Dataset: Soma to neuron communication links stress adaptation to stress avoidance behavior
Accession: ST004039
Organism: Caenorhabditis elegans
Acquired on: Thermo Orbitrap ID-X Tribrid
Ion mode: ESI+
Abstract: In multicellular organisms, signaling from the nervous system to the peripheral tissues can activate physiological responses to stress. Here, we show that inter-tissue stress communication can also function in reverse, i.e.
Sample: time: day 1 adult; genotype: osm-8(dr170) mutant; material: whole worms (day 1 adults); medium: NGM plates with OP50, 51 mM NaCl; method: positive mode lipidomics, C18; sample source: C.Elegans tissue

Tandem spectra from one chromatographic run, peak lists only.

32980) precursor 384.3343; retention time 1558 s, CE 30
m/z;intensidad
384.336;100
358.225;48
88.112;49
60.962;45

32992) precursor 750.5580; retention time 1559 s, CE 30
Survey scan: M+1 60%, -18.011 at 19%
m/z;intensidad
88.112;100

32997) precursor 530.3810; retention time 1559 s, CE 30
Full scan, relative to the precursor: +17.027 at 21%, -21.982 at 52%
m/z;intensidad
404.105;100
203.672;63
140.105;65
106.680;71

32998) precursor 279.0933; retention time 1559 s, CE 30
m/z;intensidad
279.093;18
189.787;5
149.023;100
57.070;5

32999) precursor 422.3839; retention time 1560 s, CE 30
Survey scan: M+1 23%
m/z;intensidad
379.802;82
366.178;88
290.678;100
243.684;83
158.213;79
128.403;78
116.724;89
112.885;89
62.763;93

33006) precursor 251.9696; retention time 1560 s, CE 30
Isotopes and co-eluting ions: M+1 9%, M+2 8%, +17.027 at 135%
m/z;intensidad
102.128;100
82.528;29

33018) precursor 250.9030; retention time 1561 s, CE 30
m/z;intensidad
133.141;100
132.138;95
119.126;33
118.123;44
80.948;29

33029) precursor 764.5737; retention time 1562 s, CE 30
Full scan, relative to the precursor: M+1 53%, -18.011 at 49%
m/z;intensidad
102.128;100

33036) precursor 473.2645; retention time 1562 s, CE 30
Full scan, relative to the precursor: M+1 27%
m/z;intensidad
375.599;19
200.536;20
143.484;20
71.390;17
59.060;100

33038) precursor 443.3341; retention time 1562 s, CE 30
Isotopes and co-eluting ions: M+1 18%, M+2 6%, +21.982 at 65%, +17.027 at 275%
m/z;intensidad
443.335;100
285.905;13
71.100;11
62.921;12

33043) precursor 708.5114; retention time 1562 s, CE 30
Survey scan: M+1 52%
m/z;intensidad
663.450;53
607.394;94
551.330;100
536.418;34
495.270;66
377.089;25
326.115;26

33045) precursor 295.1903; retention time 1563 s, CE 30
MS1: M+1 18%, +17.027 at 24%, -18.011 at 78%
m/z;intensidad
274.592;90
86.610;79
67.859;100
60.935;90
54.719;91
